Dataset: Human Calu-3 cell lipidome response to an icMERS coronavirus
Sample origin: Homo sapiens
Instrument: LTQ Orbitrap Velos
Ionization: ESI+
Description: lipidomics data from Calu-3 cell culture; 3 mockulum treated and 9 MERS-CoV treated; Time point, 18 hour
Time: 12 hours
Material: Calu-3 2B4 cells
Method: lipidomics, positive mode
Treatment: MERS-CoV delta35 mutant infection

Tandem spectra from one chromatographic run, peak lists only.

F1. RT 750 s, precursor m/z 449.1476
strong (>30%): 393.121
medium (5-30%): 391.303 414.377 431.399 432.471
weak (<5%): 291.227 337.102 364.270 365.383 389.240 390.422 403.368 421.384 430.364 440.805

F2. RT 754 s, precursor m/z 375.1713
strong (>30%): 319.110 375.173
medium (5-30%): 263.047

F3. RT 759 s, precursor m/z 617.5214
strong (>30%): 320.339 532.364 559.554 599.444 600.470
medium (5-30%): 338.090 375.038 437.366 477.342 487.446 488.294 499.792 503.287 505.524 506.424 523.540 529.527 533.216 544.653 545.420 557.455 558.461 572.478 581.631 582.477 591.052 601.430 608.973

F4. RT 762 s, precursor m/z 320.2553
strong (>30%): 263.163 264.156
medium (5-30%): 302.255 303.264
weak (<5%): 206.246 262.299 264.963 267.289 285.268 301.223

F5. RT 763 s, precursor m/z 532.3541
strong (>30%): 487.341
medium (5-30%): 431.275 486.687 515.475

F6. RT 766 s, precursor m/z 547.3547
strong (>30%): 117.964 155.873 164.922 213.169 231.826 292.200 375.179 547.349

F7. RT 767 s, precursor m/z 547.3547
strong (>30%): 487.258
medium (5-30%): 362.316 462.496 471.461 489.304 491.250 529.414 530.423
weak (<5%): 309.244 361.320 395.181 409.408 435.379 453.417 488.120 504.449 511.358 512.409 515.405

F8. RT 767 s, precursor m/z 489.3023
strong (>30%): 376.176 377.179
medium (5-30%): 320.113 321.116 375.173 432.238 433.241
weak (<5%): 319.109

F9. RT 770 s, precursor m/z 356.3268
strong (>30%): 318.241
medium (5-30%): 149.060 150.063 233.117 234.121 282.134 320.248
weak (<5%): 103.076 104.075 127.938 131.081 137.999 164.153 257.095 281.134 310.183 313.151 326.957 338.197

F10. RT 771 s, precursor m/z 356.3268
strong (>30%): 234.088 318.237 338.242
medium (5-30%): 103.027 233.064 272.103 284.194 296.275 299.222 300.246 310.287 311.292 313.182 321.171 324.202 339.155
weak (<5%): 149.147 226.164 238.083 256.041 268.130 275.190 278.224 281.193 282.251 298.164 309.169 329.279

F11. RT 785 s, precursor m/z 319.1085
strong (>30%): 263.047 319.110

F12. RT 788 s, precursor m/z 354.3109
strong (>30%): 103.006 318.348
medium (5-30%): 175.042 296.219 336.297 337.338
weak (<5%): 233.176 256.196 266.249 280.136 294.282 295.234 308.156 326.382

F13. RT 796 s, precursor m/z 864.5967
strong (>30%): 509.332 567.272 806.613 847.598
medium (5-30%): 377.313 381.015 390.100 531.251 585.350 611.421 665.450 668.419 679.540 694.534 763.686 777.652 780.361 804.525 805.552 807.503 826.090 846.509 853.023
weak (<5%): 320.208 364.837 397.222 653.619 782.487

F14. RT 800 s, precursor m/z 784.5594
strong (>30%): 280.268 296.296 297.369 298.309 487.364 766.453 767.592
medium (5-30%): 207.945 263.306 279.283 488.424 489.375 577.768 585.464 593.676 599.530 661.660 697.581 703.545 710.437 724.549 725.612 726.546 727.496 742.288 743.370 748.995 768.452

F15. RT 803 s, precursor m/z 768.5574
strong (>30%): 375.172 376.175 377.178 431.234 432.237 433.241
medium (5-30%): 487.296 488.301 489.304
weak (<5%): 280.267 319.110 320.114 531.262

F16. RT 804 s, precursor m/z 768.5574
strong (>30%): 487.355 488.377 489.354
medium (5-30%): 376.244 431.315 432.308 433.291
weak (<5%): 280.331 281.245 375.234 377.245 490.043 751.498

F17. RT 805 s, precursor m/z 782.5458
strong (>30%): 296.259
medium (5-30%): 279.304 726.660 763.985 764.725
weak (<5%): 261.141 278.277 487.468 765.540

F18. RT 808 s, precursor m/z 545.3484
strong (>30%): 339.383 410.349 447.455 484.317 489.482 499.485 524.508 527.068 528.057 536.634
medium (5-30%): 138.993 195.068 255.230 259.085 300.253 301.791 349.263 360.257 379.309 430.518 445.342 460.492 467.327 469.465 471.365 483.440 485.226 491.351

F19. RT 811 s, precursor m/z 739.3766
strong (>30%): 545.246 721.449
medium (5-30%): 253.009 282.172 298.104 442.311 477.081 483.364 509.346 531.600 532.425 540.302 593.510 607.332 626.443 639.633 641.628 654.689 676.458 677.397 681.472 683.251 695.440 701.783 703.658 704.348 713.317 722.596

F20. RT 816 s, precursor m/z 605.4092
strong (>30%): 547.439
medium (5-30%): 509.366 546.458
weak (<5%): 265.293 545.493 549.176 587.464 588.557

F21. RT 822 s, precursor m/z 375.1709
strong (>30%): 263.047 319.110 375.173

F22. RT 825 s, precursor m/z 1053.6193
strong (>30%): 509.403 567.286 994.804 995.644
medium (5-30%): 323.037 485.273 495.466 531.354 545.318 550.298 556.122 561.437 584.177 585.406 756.398 795.405 821.339 854.464 955.429 993.685 997.543 998.434 1009.389 1010.723 1020.566 1034.986 1035.665 1036.524

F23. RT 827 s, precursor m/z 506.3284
strong (>30%): 376.176 377.178 432.238 433.241 489.304
medium (5-30%): 320.114 375.169
weak (<5%): 173.208 184.073 264.044 309.175 319.694 321.114 333.171 431.231

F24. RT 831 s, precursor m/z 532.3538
strong (>30%): 375.172 376.175
medium (5-30%): 195.003 319.110 320.112 431.234 432.237 488.302
weak (<5%): 339.291

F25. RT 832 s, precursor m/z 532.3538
strong (>30%): 488.367
medium (5-30%): 431.297 432.299 487.429
weak (<5%): 516.424

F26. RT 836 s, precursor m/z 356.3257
strong (>30%): 255.224 256.216 313.258 338.392
medium (5-30%): 199.035 200.117 217.137 233.145 234.128 269.120 271.228 272.220 276.099 281.336 284.343 286.240 296.283 299.216 300.278 302.354 318.240 320.294 337.683 339.393
weak (<5%): 187.108 267.116 321.379 326.356

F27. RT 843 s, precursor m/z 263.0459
strong (>30%): 245.195
medium (5-30%): 95.027 109.034 121.035 123.032 135.048 137.056 149.048 161.124 163.093 165.057 175.167 189.120
weak (<5%): 81.076 141.084 147.080 151.061 177.122 179.082 203.222 217.091

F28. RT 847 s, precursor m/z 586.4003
strong (>30%): 419.208 475.294 569.435
medium (5-30%): 135.044 159.048 191.113 194.953 265.043 267.152 325.241 327.208 433.325 457.305 487.383 526.379 551.286 568.511
weak (<5%): 133.057 173.048 391.198 392.287 415.245 499.410 539.205 545.355 547.164 550.390

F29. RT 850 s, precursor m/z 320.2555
strong (>30%): 263.027 264.029 320.252
medium (5-30%): 302.232 303.182
weak (<5%): 285.281

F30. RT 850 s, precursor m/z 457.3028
strong (>30%): 156.138 199.073 299.162
medium (5-30%): 101.095 143.011 146.982 149.058 157.142 229.886 277.977 311.260 399.253 420.060
weak (<5%): 114.991 149.823 362.919
